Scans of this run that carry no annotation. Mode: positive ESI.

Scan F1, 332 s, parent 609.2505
143.084 / 0.18
227.139 / 0.46
228.149 / 0.13
267.156 / 0.16
277.175 / 0.36
309.144 / 0.16
337.100 / 0.29
353.098 / 0.89
354.098 / 0.14
429.195 / 0.13
489.209 / 0.31
549.223 / 0.47
550.224 / 0.26
609.244 / 1.00

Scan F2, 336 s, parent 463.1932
149.022 / 0.03
149.062 / 0.05
183.005 / 0.03
217.030 / 0.03
233.080 / 0.06
248.086 / 0.03
261.102 / 0.04
262.122 / 0.04
300.988 / 0.03
343.820 / 0.03
347.109 / 0.18
381.121 / 0.03
461.282 / 0.03
463.192 / 1.00

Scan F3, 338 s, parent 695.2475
105.070 / 0.04
129.073 / 0.05
149.057 / 0.05
165.050 / 0.03
245.104 / 0.03
349.205 / 0.03
353.100 / 0.50
354.096 / 0.06
365.133 / 1.00
365.221 / 0.04
366.137 / 0.16
367.116 / 0.19
369.099 / 0.07
693.410 / 0.03

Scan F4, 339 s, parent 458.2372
91.053 / 0.10
149.060 / 1.00
150.064 / 0.33
163.071 / 0.21
165.056 / 0.13
169.095 / 0.11
191.065 / 0.10
198.962 / 0.10
215.021 / 0.21
245.069 / 0.10
279.155 / 0.11
353.181 / 0.10
365.152 / 0.11
399.093 / 0.10

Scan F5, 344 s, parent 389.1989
131.001 / 0.20
140.006 / 0.23
154.003 / 0.29
182.031 / 0.18
219.053 / 0.35
225.064 / 0.16
237.063 / 1.00
265.059 / 0.21
288.988 / 0.15
293.122 / 0.14
303.113 / 0.26
321.119 / 0.48
349.111 / 0.14
363.059 / 0.32

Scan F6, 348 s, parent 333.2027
95.087 / 0.05
103.052 / 0.06
105.033 / 0.93
106.038 / 0.06
125.026 / 0.06
140.064 / 0.05
142.077 / 0.06
149.058 / 1.00
150.063 / 0.13
167.119 / 0.06
233.225 / 0.06
275.164 / 0.05
293.103 / 0.05
295.105 / 0.06

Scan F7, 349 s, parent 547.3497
163.100 / 0.05
201.130 / 0.05
233.074 / 0.09
249.116 / 0.06
255.083 / 0.07
261.110 / 0.18
269.133 / 0.10
289.037 / 0.05
301.102 / 0.12
337.105 / 1.00
338.109 / 0.12
339.107 / 0.07
545.346 / 0.09
547.347 / 0.83

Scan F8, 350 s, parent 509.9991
133.088 / 0.05
233.078 / 0.05
261.109 / 1.00
262.112 / 0.36
263.160 / 0.06
265.142 / 0.05
265.177 / 0.07
269.133 / 0.16
277.140 / 0.05
335.124 / 0.07
403.144 / 0.06
424.472 / 0.05
507.220 / 0.05
507.251 / 0.06

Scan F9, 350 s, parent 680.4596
107.087 / 0.04
170.028 / 0.04
337.104 / 0.43
338.108 / 0.09
351.072 / 0.03
365.135 / 0.42
366.133 / 0.09
367.138 / 0.04
368.137 / 0.04
385.191 / 0.08
434.258 / 0.04
616.301 / 0.03
677.443 / 0.05
680.466 / 1.00

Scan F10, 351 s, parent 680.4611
135.045 / 0.04
261.111 / 0.07
284.881 / 0.03
335.178 / 0.04
337.100 / 0.32
338.103 / 0.04
365.136 / 0.34
366.138 / 0.09
367.118 / 0.07
367.170 / 0.04
416.257 / 0.05
663.338 / 0.04
677.432 / 0.04
680.461 / 1.00

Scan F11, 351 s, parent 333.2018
105.033 / 0.71
106.037 / 0.08
114.017 / 0.06
149.058 / 1.00
150.062 / 0.13
151.067 / 0.14
151.149 / 0.07
197.018 / 0.07
201.041 / 0.08
204.036 / 0.07
235.111 / 0.06
240.136 / 0.06
254.116 / 0.07
274.127 / 0.07

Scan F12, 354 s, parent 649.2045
109.064 / 0.02
133.087 / 0.04
181.131 / 0.02
227.130 / 0.02
334.219 / 0.03
335.089 / 0.39
335.190 / 0.04
336.091 / 0.11
337.104 / 1.00
337.241 / 0.05
338.106 / 0.14
361.973 / 0.02
401.248 / 0.03
447.688 / 0.03

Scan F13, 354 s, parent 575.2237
209.116 / 0.04
249.149 / 0.04
261.108 / 0.77
262.112 / 0.16
295.196 / 0.04
320.148 / 0.05
335.083 / 0.22
336.089 / 0.07
336.113 / 0.10
336.197 / 0.06
337.104 / 1.00
338.106 / 0.09
365.133 / 0.34
366.132 / 0.05

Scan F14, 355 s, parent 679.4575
175.097 / 0.03
190.104 / 0.03
335.090 / 0.04
337.104 / 0.30
338.112 / 0.06
351.216 / 0.04
365.134 / 0.55
366.138 / 0.16
367.126 / 0.03
382.844 / 0.03
394.290 / 0.03
413.183 / 0.03
472.144 / 0.03
679.460 / 1.00

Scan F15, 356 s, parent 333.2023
78.041 / 0.10
105.034 / 1.00
105.069 / 0.10
106.033 / 0.13
123.078 / 0.08
147.120 / 0.08
149.059 / 1.00
203.093 / 0.09
210.097 / 0.08
223.151 / 0.08
226.933 / 0.08
227.060 / 0.11
248.036 / 0.08
333.199 / 0.12

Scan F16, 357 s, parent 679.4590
177.054 / 0.11
178.087 / 0.14
307.095 / 0.28
316.291 / 0.12
331.139 / 0.09
337.100 / 0.49
338.104 / 0.15
365.134 / 1.00
366.141 / 0.22
371.112 / 0.09
383.177 / 0.13
397.183 / 0.11
677.442 / 0.14
679.453 / 0.91

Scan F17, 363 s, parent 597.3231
149.055 / 0.10
183.093 / 0.09
227.131 / 0.26
267.111 / 0.09
285.121 / 0.14
293.175 / 0.09
365.137 / 0.10
371.182 / 0.11
381.172 / 0.16
383.220 / 0.14
409.219 / 0.48
437.206 / 0.14
595.337 / 0.14
597.317 / 1.00

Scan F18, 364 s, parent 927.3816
211.132 / 0.03
233.076 / 0.03
365.206 / 0.05
381.128 / 0.03
445.245 / 0.03
807.338 / 0.06
808.345 / 0.04
867.362 / 0.20
867.449 / 0.03
868.366 / 0.10
869.364 / 0.03
923.012 / 0.16
924.005 / 0.12
927.383 / 1.00

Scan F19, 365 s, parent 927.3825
221.131 / 0.02
253.159 / 0.02
305.194 / 0.02
357.208 / 0.02
365.221 / 0.03
367.212 / 0.02
485.255 / 0.02
807.341 / 0.04
808.357 / 0.02
867.362 / 0.18
868.364 / 0.05
923.016 / 0.13
924.016 / 0.03
927.384 / 1.00

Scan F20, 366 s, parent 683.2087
217.045 / 0.31
335.216 / 0.10
336.213 / 0.11
337.105 / 1.00
338.107 / 0.21
365.133 / 0.08
366.099 / 0.09
366.142 / 0.06
367.092 / 0.06
369.092 / 0.26
370.093 / 0.11
437.187 / 0.14
438.204 / 0.07
680.476 / 0.09

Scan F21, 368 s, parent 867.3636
105.075 / 0.06
125.065 / 0.07
233.078 / 0.11
407.226 / 0.07
437.192 / 0.12
453.187 / 0.31
454.182 / 0.09
468.312 / 0.07
490.280 / 0.09
507.317 / 0.06
509.207 / 0.06
698.627 / 0.06
807.347 / 0.16
867.361 / 1.00

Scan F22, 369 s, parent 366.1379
105.034 / 0.51
123.005 / 0.10
149.058 / 1.00
150.062 / 0.11
152.997 / 0.12
160.993 / 0.08
180.984 / 0.12
181.044 / 0.14
215.024 / 0.14
233.072 / 0.12
262.236 / 0.10
285.070 / 0.09
295.124 / 0.09
300.972 / 0.11

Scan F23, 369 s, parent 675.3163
89.059 / 0.04
105.032 / 0.06
125.097 / 0.06
135.094 / 0.04
163.069 / 0.04
185.073 / 0.04
337.107 / 0.07
365.134 / 0.15
437.191 / 1.00
438.192 / 0.17
439.185 / 0.09
459.279 / 0.04
511.253 / 0.04
601.323 / 0.04

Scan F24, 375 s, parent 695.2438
131.088 / 0.01
133.086 / 0.02
147.112 / 0.02
321.109 / 0.02
335.214 / 0.02
337.103 / 0.20
338.108 / 0.06
341.191 / 0.02
381.129 / 1.00
382.131 / 0.17
383.137 / 0.04
384.126 / 0.01
395.166 / 0.02
693.463 / 0.01

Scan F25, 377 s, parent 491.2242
89.054 / 0.08
105.038 / 0.08
123.082 / 0.09
152.052 / 0.09
163.074 / 0.14
184.073 / 0.39
198.113 / 0.13
261.113 / 0.13
319.123 / 0.10
336.211 / 0.08
369.190 / 0.12
375.139 / 0.16
433.225 / 0.08
491.222 / 1.00

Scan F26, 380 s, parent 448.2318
105.036 / 0.21
125.040 / 0.09
137.107 / 0.09
145.066 / 1.00
146.077 / 0.09
149.059 / 0.61
150.066 / 0.11
163.075 / 0.48
163.120 / 0.09
215.017 / 0.19
223.093 / 0.11
313.146 / 0.10
355.102 / 0.10
408.097 / 0.10

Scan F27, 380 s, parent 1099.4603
171.121 / 0.06
243.171 / 0.04
337.103 / 0.16
432.253 / 0.04
477.265 / 0.05
481.094 / 0.04
537.275 / 0.04
597.294 / 0.05
609.242 / 0.04
646.349 / 0.04
1039.445 / 0.08
1040.449 / 0.05
1096.490 / 0.04
1099.454 / 1.00

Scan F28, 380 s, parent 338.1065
81.086 / 0.39
105.032 / 0.68
143.055 / 0.28
149.059 / 0.82
150.067 / 0.32
160.999 / 0.33
165.982 / 0.35
168.981 / 0.30
180.005 / 0.29
182.992 / 0.28
199.016 / 0.34
201.006 / 1.00
215.020 / 0.78
219.019 / 0.70

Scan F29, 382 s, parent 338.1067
105.035 / 0.48
106.037 / 0.19
106.058 / 0.28
149.056 / 0.22
150.067 / 0.15
157.103 / 0.13
161.994 / 0.12
176.130 / 0.13
213.110 / 0.18
216.022 / 0.11
217.012 / 0.12
233.094 / 0.14
338.109 / 1.00

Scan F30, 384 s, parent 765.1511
149.055 / 0.01
337.101 / 0.02
345.065 / 0.01
371.083 / 0.02
373.234 / 0.01
391.240 / 0.01
451.036 / 0.34
452.040 / 0.06
453.036 / 0.03
469.046 / 1.00
470.049 / 0.18
471.044 / 0.07
472.046 / 0.02
669.322 / 0.02

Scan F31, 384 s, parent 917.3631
435.060 / 0.06
436.058 / 0.05
453.070 / 0.07
454.062 / 0.06
603.242 / 0.71
604.250 / 0.39
605.253 / 0.13
605.386 / 0.07
621.256 / 1.00
622.258 / 0.40
623.259 / 0.28
624.281 / 0.05
653.349 / 0.12
654.352 / 0.06

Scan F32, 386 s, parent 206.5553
105.032 / 1.00
147.984 / 0.10
160.989 / 0.40
161.114 / 0.13
165.994 / 0.09
166.995 / 0.10
179.001 / 0.47
179.031 / 0.07
181.036 / 0.15
185.013 / 0.09
193.014 / 0.08
196.781 / 0.08
197.009 / 0.34
202.008 / 0.09

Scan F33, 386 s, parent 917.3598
149.059 / 0.03
355.104 / 0.04
357.251 / 0.03
435.060 / 0.05
453.068 / 0.09
603.246 / 0.52
604.246 / 0.27
605.243 / 0.20
606.258 / 0.03
621.256 / 1.00
622.260 / 0.41
623.259 / 0.29
624.250 / 0.04
766.903 / 0.03

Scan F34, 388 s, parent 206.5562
95.047 / 0.08
97.968 / 0.10
105.033 / 1.00
121.099 / 0.05
133.092 / 0.06
160.990 / 0.36
165.083 / 0.07
165.994 / 0.16
179.002 / 0.44
184.001 / 0.17
197.011 / 0.79
198.016 / 0.12
202.012 / 0.19
204.068 / 0.06

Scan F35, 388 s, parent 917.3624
149.061 / 0.06
337.112 / 0.07
355.103 / 0.05
437.050 / 0.06
453.070 / 0.08
454.068 / 0.07
603.246 / 0.58
604.248 / 0.31
605.244 / 0.15
606.248 / 0.11
621.254 / 1.00
622.254 / 0.38
623.258 / 0.42
624.259 / 0.15

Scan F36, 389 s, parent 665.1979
149.059 / 0.03
334.096 / 0.06
337.103 / 0.86
338.107 / 0.20
349.194 / 0.02
351.083 / 0.04
351.116 / 0.04
351.208 / 0.02
352.112 / 0.02
353.078 / 1.00
354.082 / 0.12
355.079 / 0.02
373.225 / 0.02
663.426 / 0.03

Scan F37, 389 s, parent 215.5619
105.033 / 1.00
120.995 / 0.06
147.982 / 0.11
160.988 / 0.42
161.995 / 0.05
178.999 / 0.44
179.973 / 0.10
184.006 / 0.12
184.047 / 0.05
190.953 / 0.06
197.011 / 0.72
198.011 / 0.08
199.991 / 0.05
202.013 / 0.25

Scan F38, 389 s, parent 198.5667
91.064 / 0.08
105.033 / 1.00
137.050 / 0.13
146.011 / 0.10
160.988 / 0.08
163.022 / 0.20
163.069 / 0.10
165.019 / 0.08
173.016 / 0.10
181.035 / 0.58
182.032 / 0.14
183.032 / 0.13
184.005 / 0.09
184.041 / 0.09

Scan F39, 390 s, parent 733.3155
133.085 / 0.09
149.059 / 0.20
325.274 / 0.14
337.110 / 0.10
416.063 / 0.18
420.221 / 0.06
433.212 / 0.08
434.066 / 0.23
435.070 / 0.07
469.052 / 0.07
613.274 / 0.12
673.295 / 0.12
674.299 / 0.14
733.316 / 1.00

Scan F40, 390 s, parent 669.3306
337.101 / 0.16
338.106 / 0.11
353.078 / 0.84
354.082 / 0.13
355.080 / 0.09
355.214 / 0.33
357.185 / 0.09
371.205 / 0.06
373.223 / 1.00
374.229 / 0.15
391.235 / 0.50
392.238 / 0.11
666.439 / 0.08
669.329 / 0.28

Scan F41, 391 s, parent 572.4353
105.035 / 0.02
137.097 / 0.03
149.061 / 0.08
155.013 / 0.02
163.076 / 0.03
193.086 / 0.02
259.086 / 0.02
261.108 / 0.53
297.086 / 0.02
313.272 / 0.18
314.280 / 0.02
337.048 / 0.03
337.103 / 1.00
338.109 / 0.09

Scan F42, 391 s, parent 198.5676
102.023 / 0.07
105.033 / 1.00
106.036 / 0.15
119.031 / 0.21
121.034 / 0.06
121.058 / 0.06
137.045 / 0.11
142.071 / 0.06
163.021 / 0.24
164.024 / 0.13
179.116 / 0.07
181.034 / 0.34
182.029 / 0.07
183.032 / 0.14

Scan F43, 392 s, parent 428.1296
105.033 / 0.26
145.017 / 0.04
149.059 / 0.18
181.037 / 0.05
215.021 / 0.07
245.034 / 0.17
257.076 / 0.05
263.044 / 0.16
267.055 / 0.06
271.071 / 1.00
272.074 / 0.05
285.063 / 0.05
289.062 / 0.05
307.073 / 0.04

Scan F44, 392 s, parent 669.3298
337.103 / 1.00
338.105 / 0.25
353.078 / 0.39
353.197 / 0.06
354.089 / 0.06
355.215 / 0.33
357.189 / 0.08
371.206 / 0.06
373.224 / 0.98
374.230 / 0.15
391.236 / 0.37
392.236 / 0.07
399.070 / 0.07
669.331 / 0.16

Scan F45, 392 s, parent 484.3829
105.033 / 0.45
106.036 / 0.08
149.059 / 1.00
150.063 / 0.13
225.058 / 0.08
303.070 / 0.06
326.107 / 0.11
327.109 / 0.04
329.088 / 0.09
355.100 / 0.16
356.105 / 0.09
459.128 / 0.29
460.132 / 0.10
461.131 / 0.06

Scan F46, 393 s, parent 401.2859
105.033 / 0.10
111.119 / 0.02
149.060 / 0.09
150.065 / 0.03
160.991 / 0.03
178.998 / 0.03
197.013 / 0.05
215.021 / 0.15
216.025 / 0.02
217.028 / 0.02
355.203 / 0.02
371.074 / 0.03
373.227 / 0.02
401.285 / 1.00

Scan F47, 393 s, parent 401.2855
105.033 / 0.09
149.057 / 0.10
160.994 / 0.03
179.025 / 0.02
197.011 / 0.03
198.966 / 0.02
202.013 / 0.03
215.022 / 0.17
216.027 / 0.03
267.051 / 0.02
277.151 / 0.02
285.063 / 0.02
371.084 / 0.03
401.285 / 1.00

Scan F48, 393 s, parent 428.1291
105.034 / 0.27
149.060 / 0.21
210.048 / 0.08
215.021 / 0.10
219.061 / 0.09
245.030 / 0.24
247.063 / 0.13
263.041 / 0.13
263.086 / 0.19
267.051 / 0.11
271.072 / 1.00
272.072 / 0.16
285.064 / 0.15
315.088 / 0.08

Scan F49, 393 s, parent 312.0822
105.033 / 0.34
149.059 / 1.00
197.011 / 0.01

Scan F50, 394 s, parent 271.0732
105.033 / 1.00
106.037 / 0.12
107.036 / 0.10
110.100 / 0.09
149.058 / 0.68
160.993 / 0.16
163.028 / 0.19
167.028 / 0.08
179.004 / 0.09
181.037 / 0.09
199.042 / 0.19
215.023 / 0.32
227.073 / 0.09
255.245 / 0.10

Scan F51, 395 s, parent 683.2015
233.078 / 1.00
234.078 / 0.12
337.108 / 0.12
338.106 / 0.05
353.099 / 0.77
354.104 / 0.18
365.132 / 0.16
366.137 / 0.11
369.065 / 0.06
370.069 / 0.03
371.093 / 0.04
387.074 / 0.22
388.081 / 0.04
405.085 / 0.08

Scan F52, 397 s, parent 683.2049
149.060 / 0.15
227.128 / 0.09
233.077 / 1.00
234.077 / 0.15
337.103 / 0.81
338.107 / 0.26
353.097 / 0.66
365.136 / 0.66
366.140 / 0.40
367.158 / 0.10
369.066 / 0.10
387.074 / 0.44
405.084 / 0.26
442.210 / 0.09

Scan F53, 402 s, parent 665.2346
335.126 / 0.02
337.103 / 0.59
338.106 / 0.10
339.111 / 0.01
351.119 / 1.00
352.122 / 0.21
353.125 / 0.02

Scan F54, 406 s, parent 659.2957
133.084 / 0.02
149.059 / 0.05
163.074 / 0.05
177.111 / 0.03
211.071 / 0.02
289.118 / 0.05
337.104 / 0.14
338.106 / 0.03
345.178 / 1.00
346.180 / 0.13
347.183 / 0.02
351.116 / 0.02
496.328 / 0.02
518.311 / 0.02

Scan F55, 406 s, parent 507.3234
104.107 / 1.00
184.073 / 0.36
240.100 / 0.28
261.111 / 0.20
313.272 / 0.28
348.040 / 0.16
459.249 / 0.17
460.249 / 0.25
478.324 / 0.81
479.331 / 0.25
480.294 / 0.15
496.336 / 0.18
498.317 / 0.21
507.323 / 0.44

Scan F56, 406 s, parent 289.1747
104.107 / 1.00
149.061 / 0.15
167.024 / 0.14
174.983 / 0.22
184.072 / 0.37
194.991 / 0.13
199.047 / 0.22
201.001 / 0.21
216.976 / 0.26
239.016 / 0.42
240.019 / 0.15
242.060 / 0.27
260.076 / 0.14
280.082 / 0.19

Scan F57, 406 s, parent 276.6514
104.108 / 0.81
105.033 / 0.61
172.950 / 0.20
174.986 / 0.23
178.999 / 0.20
180.955 / 0.22
184.071 / 1.00
190.961 / 0.26
197.011 / 0.22
198.965 / 0.22
215.023 / 0.60
216.026 / 0.33
216.978 / 0.57
228.980 / 0.20

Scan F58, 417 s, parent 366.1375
77.039 / 0.21
99.009 / 0.15
105.034 / 0.46
142.082 / 0.19
158.111 / 0.11
182.998 / 0.13
199.044 / 0.16
214.185 / 0.17
223.023 / 0.13
229.228 / 0.15
233.034 / 0.11
239.081 / 0.17
277.285 / 0.15
366.138 / 1.00

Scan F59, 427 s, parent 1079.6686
133.085 / 0.03
177.113 / 0.03
178.113 / 0.01
221.134 / 0.01
291.228 / 0.03
292.236 / 0.01
365.139 / 0.03
1058.692 / 0.03
1059.693 / 0.01
1074.713 / 0.03
1075.721 / 0.11
1076.718 / 0.09
1077.716 / 0.03
1079.668 / 1.00

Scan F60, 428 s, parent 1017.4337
497.077 / 0.01
675.285 / 1.00
676.289 / 0.42
677.287 / 0.14
678.289 / 0.03
679.279 / 0.02
679.350 / 0.04
693.299 / 0.12
694.298 / 0.05
695.294 / 0.02

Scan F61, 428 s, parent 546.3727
105.034 / 0.14
133.085 / 0.31
147.080 / 0.11
149.060 / 0.39
163.075 / 1.00
165.090 / 0.17
177.110 / 0.31
193.085 / 0.21
221.137 / 0.09
247.203 / 0.25
291.228 / 0.17
351.143 / 0.31
451.225 / 0.08
495.255 / 0.07

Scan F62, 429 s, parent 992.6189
133.084 / 0.04
175.100 / 0.04
365.137 / 0.05
366.136 / 0.03
691.315 / 0.11
692.320 / 0.07
693.317 / 0.10
694.311 / 0.03
709.318 / 0.06
710.328 / 0.05
988.647 / 0.04
988.680 / 0.04
990.609 / 0.03
992.622 / 1.00

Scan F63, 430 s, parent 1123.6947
131.072 / 0.05
133.085 / 0.09
177.115 / 0.04
193.123 / 0.05
247.204 / 0.04
365.140 / 0.05
485.066 / 0.03
504.332 / 0.04
653.706 / 0.03
1118.741 / 0.07
1119.750 / 0.12
1120.742 / 0.11
1121.755 / 0.08
1123.697 / 1.00

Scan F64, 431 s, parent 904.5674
131.071 / 0.01
133.082 / 0.03
163.074 / 0.01
309.186 / 0.02
365.142 / 0.03
512.226 / 0.02
543.232 / 0.02
632.765 / 0.01
662.265 / 0.03
679.349 / 0.02
900.614 / 0.02
901.594 / 0.02
902.522 / 0.01
904.568 / 1.00

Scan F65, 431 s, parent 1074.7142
131.074 / 0.11
133.086 / 0.24
177.112 / 0.12
221.139 / 0.08
227.127 / 0.05
291.234 / 0.19
365.132 / 0.10
389.217 / 0.07
398.241 / 0.06
441.269 / 0.09
733.247 / 0.10
1057.681 / 0.17
1058.666 / 0.07
1074.721 / 1.00

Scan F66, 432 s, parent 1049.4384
365.136 / 0.03
707.289 / 1.00
708.294 / 0.36
708.576 / 0.01
709.298 / 0.13
710.286 / 0.03
725.306 / 0.15
726.303 / 0.06
727.316 / 0.02
728.301 / 0.02

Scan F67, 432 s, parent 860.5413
133.084 / 0.04
163.076 / 0.03
221.140 / 0.02
247.203 / 0.02
365.133 / 0.03
515.166 / 0.02
590.284 / 0.01
679.260 / 0.01
690.407 / 0.01
839.554 / 0.01
856.583 / 0.03
857.565 / 0.02
858.503 / 0.02
860.541 / 1.00

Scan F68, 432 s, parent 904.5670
115.076 / 0.04
117.094 / 0.03
133.088 / 0.03
147.078 / 0.02
292.241 / 0.02
365.135 / 0.04
512.217 / 0.02
572.746 / 0.02
632.776 / 0.03
662.278 / 0.02
722.779 / 0.02
734.433 / 0.02
900.599 / 0.07
904.564 / 1.00

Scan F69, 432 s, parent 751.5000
133.085 / 0.22
163.074 / 0.07
177.111 / 0.13
219.120 / 0.05
247.203 / 0.06
261.224 / 0.04
291.227 / 0.05
305.250 / 0.07
365.133 / 0.10
411.128 / 1.00
412.130 / 0.29
413.131 / 0.07
749.452 / 0.11
749.501 / 0.12

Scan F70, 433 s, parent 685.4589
89.061 / 0.16
133.085 / 0.53
163.075 / 0.22
165.092 / 0.19
177.110 / 0.38
261.216 / 0.17
305.245 / 0.25
341.266 / 0.25
343.217 / 0.19
362.125 / 0.63
365.133 / 0.39
671.485 / 0.14
683.335 / 0.14
683.433 / 1.00

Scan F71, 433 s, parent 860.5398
117.085 / 0.03
133.086 / 0.03
177.108 / 0.02
191.104 / 0.03
259.215 / 0.02
493.265 / 0.02
517.250 / 0.05
517.312 / 0.03
517.383 / 0.03
521.254 / 0.02
679.350 / 0.02
857.554 / 0.02
859.000 / 0.02
860.540 / 1.00

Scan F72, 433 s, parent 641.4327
133.085 / 0.52
163.075 / 0.43
165.091 / 0.17
166.091 / 0.20
177.111 / 0.38
261.222 / 0.18
283.177 / 0.17
305.246 / 0.27
365.132 / 0.68
366.141 / 0.20
627.463 / 0.22
639.292 / 0.21
639.405 / 1.00
641.441 / 0.19

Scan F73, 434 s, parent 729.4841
131.071 / 0.04
133.086 / 0.14
163.074 / 0.05
177.113 / 0.10
221.139 / 0.07
261.218 / 0.05
283.173 / 0.05
305.244 / 0.10
365.134 / 0.13
383.111 / 0.09
384.110 / 0.10
389.265 / 0.08
727.458 / 1.00
729.475 / 0.17

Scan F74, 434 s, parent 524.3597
105.032 / 0.24
163.075 / 0.64
177.111 / 0.06
291.234 / 0.06
293.121 / 0.11
294.119 / 0.06
354.137 / 0.74
355.138 / 0.17
383.135 / 0.08
384.133 / 0.06
487.159 / 1.00
488.161 / 0.44
489.156 / 0.25
490.162 / 0.06

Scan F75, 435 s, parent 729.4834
89.060 / 0.03
133.086 / 0.09
177.111 / 0.06
188.101 / 0.02
210.118 / 0.02
221.138 / 0.03
305.246 / 0.07
349.277 / 0.02
365.132 / 0.05
366.131 / 0.02
383.112 / 0.02
385.233 / 0.02
720.976 / 0.02
727.458 / 1.00

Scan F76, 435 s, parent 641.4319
89.059 / 0.07
133.087 / 0.33
163.077 / 0.07
165.090 / 0.12
177.111 / 0.26
188.100 / 0.07
261.218 / 0.15
305.243 / 0.28
309.188 / 0.07
365.135 / 0.52
366.139 / 0.07
627.471 / 0.10
639.297 / 0.16
639.408 / 1.00

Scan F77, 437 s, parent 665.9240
89.060 / 0.04
133.086 / 0.11
165.092 / 0.04
177.112 / 0.08
221.137 / 0.03
305.249 / 0.06
365.134 / 1.00
366.139 / 0.33
367.143 / 0.04
645.361 / 0.07
646.358 / 0.04
663.371 / 0.34
663.464 / 0.16
664.381 / 0.18

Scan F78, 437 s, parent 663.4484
133.086 / 0.13
165.090 / 0.03
177.112 / 0.06
247.203 / 0.03
261.220 / 0.04
291.233 / 0.03
305.244 / 0.03
319.218 / 0.03
365.135 / 1.00
366.136 / 0.18
367.143 / 0.05
645.360 / 0.09
647.370 / 0.03
661.445 / 0.13

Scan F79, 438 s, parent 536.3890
133.085 / 1.00
163.075 / 0.45
175.094 / 0.28
177.111 / 0.59
221.133 / 0.33
291.234 / 0.18
301.112 / 0.40
362.124 / 0.79
363.125 / 0.23
503.135 / 0.41
504.136 / 0.21
521.150 / 0.17
522.147 / 0.19
534.371 / 0.17

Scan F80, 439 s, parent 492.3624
89.060 / 0.38
105.032 / 0.13
117.089 / 0.16
133.085 / 1.00
157.095 / 0.12
177.112 / 0.86
221.136 / 0.31
283.177 / 0.28
289.156 / 0.14
327.202 / 0.23
333.187 / 0.14
365.132 / 0.18
384.239 / 0.26
419.222 / 0.14

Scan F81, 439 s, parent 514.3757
85.102 / 0.18
89.061 / 0.32
133.087 / 0.99
144.074 / 0.17
169.190 / 0.18
177.111 / 1.00
221.136 / 0.39
233.076 / 0.19
239.144 / 0.20
283.172 / 0.32
301.272 / 0.24
327.198 / 0.31
333.193 / 0.24
495.386 / 0.21

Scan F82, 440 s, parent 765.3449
133.085 / 0.01
243.097 / 0.01
247.207 / 0.01
365.135 / 1.00
366.138 / 0.22
367.140 / 0.03
423.198 / 0.40
424.201 / 0.08
425.208 / 0.01

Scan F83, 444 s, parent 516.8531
89.060 / 0.43
133.085 / 1.00
144.079 / 0.11
175.093 / 0.19
177.112 / 0.62
178.117 / 0.13
221.138 / 0.23
265.164 / 0.14
283.170 / 0.14
289.159 / 0.11
333.188 / 0.25
375.197 / 0.11
514.316 / 0.13
515.166 / 0.38

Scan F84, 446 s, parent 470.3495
89.061 / 0.38
117.090 / 0.08
127.151 / 0.17
133.085 / 1.00
177.110 / 0.71
178.117 / 0.11
183.211 / 0.09
221.139 / 0.15
271.260 / 0.09
283.175 / 0.14
289.157 / 0.14
333.184 / 0.18
353.206 / 0.08
377.216 / 0.08

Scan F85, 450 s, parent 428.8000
89.062 / 0.27
133.085 / 1.00
177.112 / 0.65
221.138 / 0.32
252.162 / 0.16
271.142 / 0.14
277.097 / 0.17
289.163 / 0.28
333.189 / 0.37
371.201 / 0.23
375.197 / 0.20
394.352 / 0.15
411.363 / 0.15
419.230 / 0.15

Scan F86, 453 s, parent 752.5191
751.516 / 1.00
752.519 / 0.43

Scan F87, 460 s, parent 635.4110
184.071 / 0.05
249.093 / 0.01
337.103 / 0.09
337.151 / 0.01
338.112 / 0.01
340.216 / 0.01
516.406 / 0.01
525.772 / 0.01
575.405 / 0.02
591.376 / 0.03
632.418 / 0.03
633.414 / 0.20
633.451 / 0.12
635.411 / 1.00

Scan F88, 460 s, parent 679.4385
133.086 / 0.03
243.100 / 0.02
253.145 / 0.02
337.104 / 0.33
337.158 / 0.02
338.104 / 0.05
365.134 / 0.74
366.135 / 0.12
433.281 / 0.02
619.430 / 0.03
635.405 / 0.04
677.213 / 0.02
677.444 / 0.21
679.438 / 1.00

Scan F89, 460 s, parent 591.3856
121.064 / 0.02
149.060 / 0.03
163.074 / 0.01
261.103 / 0.02
263.075 / 0.01
318.209 / 0.01
321.122 / 0.02
337.099 / 0.02
428.213 / 0.02
573.415 / 0.02
588.382 / 0.01
588.412 / 0.02
589.394 / 0.22
591.385 / 1.00

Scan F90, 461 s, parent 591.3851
105.033 / 0.02
163.077 / 0.02
191.143 / 0.01
261.113 / 0.02
337.098 / 0.01
349.184 / 0.01
393.341 / 0.01
409.343 / 0.01
459.300 / 0.02
466.353 / 0.01
547.352 / 0.05
548.357 / 0.01
589.388 / 0.19
591.384 / 1.00

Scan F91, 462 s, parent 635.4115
179.105 / 0.02
184.071 / 0.03
212.119 / 0.02
233.076 / 0.01
337.102 / 0.04
365.130 / 0.02
548.364 / 0.02
575.401 / 0.02
591.379 / 0.05
592.412 / 0.02
632.421 / 0.06
633.349 / 0.02
633.418 / 0.31
635.412 / 1.00

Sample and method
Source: Homo sapiens
Acquired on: maXis
Study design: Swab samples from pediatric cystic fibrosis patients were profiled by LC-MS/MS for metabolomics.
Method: maXis LC-MS/MS
Clinical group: pediatric cystic fibrosis
Data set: Pediatric CF samples
MassIVE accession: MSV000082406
